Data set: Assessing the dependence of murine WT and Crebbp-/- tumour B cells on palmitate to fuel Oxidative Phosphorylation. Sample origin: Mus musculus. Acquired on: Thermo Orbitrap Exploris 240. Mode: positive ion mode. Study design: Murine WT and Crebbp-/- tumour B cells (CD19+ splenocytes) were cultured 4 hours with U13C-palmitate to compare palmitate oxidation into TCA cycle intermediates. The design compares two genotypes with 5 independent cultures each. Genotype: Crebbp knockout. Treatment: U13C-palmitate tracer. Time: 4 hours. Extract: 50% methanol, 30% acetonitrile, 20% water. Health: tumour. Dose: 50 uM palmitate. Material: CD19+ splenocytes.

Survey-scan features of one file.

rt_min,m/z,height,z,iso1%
9.05,212.051,9.4e4,-,-
9.05,468.029,9.3e4,-,-
9.05,186.078,7.7e4,-,-
9.05,205.022,7.2e4,-,-
9.05,144.031,5.4e4,-,-
9.05,554.100,5.2e4,-,-
9.06,565.084,1.1e6,1,7
9.06,305.027,9.2e5,1,4
9.06,343.012,5.1e5,-,-
9.06,706.103,5.0e5,-,-
9.06,466.021,4.1e5,-,-
9.06,325.093,2.1e5,-,-
9.06,221.000,1.9e5,-,-
9.06,462.012,1.8e5,-,-
9.06,847.122,1.8e5,-,-
9.06,728.086,1.8e5,-,-
9.06,431.092,1.8e5,-,-
9.06,851.094,1.7e5,-,-
9.06,320.992,1.5e5,-,-
9.06,143.030,1.5e5,-,-
9.06,603.031,1.4e5,-,-
9.06,488.003,1.2e5,-,-
9.06,516.115,1.1e5,-,-
9.06,646.585,1.1e5,-,-
9.06,564.202,1.0e5,-,-
9.06,589.029,9.7e4,-,-
9.06,611.110,9.6e4,-,-
9.06,776.172,8.4e4,-,-
9.06,657.135,6.8e4,-,-
9.06,587.053,6.6e4,-,-
9.06,609.048,6.3e4,-,-
9.06,362.019,5.7e4,-,-
9.06,181.122,5.4e4,-,-
9.06,744.050,5.3e4,-,-
9.08,164.008,6.7e5,-,-
9.08,446.047,6.2e5,1,8
9.08,212.102,5.8e5,-,-
9.08,494.133,4.1e5,1,18
9.08,587.066,3.1e5,-,-
9.08,607.040,2.0e5,-,-
